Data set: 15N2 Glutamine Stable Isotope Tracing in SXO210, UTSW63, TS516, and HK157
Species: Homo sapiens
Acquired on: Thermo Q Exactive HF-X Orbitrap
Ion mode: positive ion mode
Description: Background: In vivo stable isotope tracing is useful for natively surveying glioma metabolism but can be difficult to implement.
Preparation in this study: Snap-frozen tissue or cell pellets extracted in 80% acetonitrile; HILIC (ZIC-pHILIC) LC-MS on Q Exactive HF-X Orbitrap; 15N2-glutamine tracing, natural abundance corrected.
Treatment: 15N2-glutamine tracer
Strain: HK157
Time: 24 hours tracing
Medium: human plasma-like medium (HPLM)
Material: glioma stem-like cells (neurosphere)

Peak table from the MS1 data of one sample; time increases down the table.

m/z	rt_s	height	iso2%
240.093	803	2.4e4	-
91.054	805	2.0e5	-
222.087	805	3.2e4	-
224.908	805	2.6e4	-
116.107	805	2.4e4	-
119.081	806	5.4e4	-
113.071	806	5.2e4	-
220.966	806	5.0e4	-
145.007	806	4.2e4	-
311.133	806	4.0e4	-
190.071	806	3.9e4	-
221.071	806	3.7e4	-
273.960	806	2.6e4	-
480.852	806	2.6e4	-
115.050	806	2.1e4	-
213.098	807	1.3e5	-
175.163	807	1.1e5	-
122.079	807	6.6e4	-
406.850	807	6.5e4	-
352.970	807	4.4e4	-
223.080	807	3.6e4	-
175.130	807	3.6e4	-
395.943	807	2.9e4	-
237.993	807	2.8e4	-
176.115	808	1.2e5	-
221.016	808	1.2e5	-
175.076	808	1.2e5	-
256.983	808	9.3e4	-
122.056	808	8.0e4	-
372.070	808	4.5e4	-
175.105	808	4.0e4	-
299.923	808	3.3e4	-
318.933	808	2.8e4	-
141.065	808	2.3e4	-
175.122	809	2.1e5	-
171.112	809	2.0e5	-
175.123	809	2.0e5	-
175.125	809	6.9e4	-
114.055	809	6.3e4	-
166.086	809	3.8e4	-
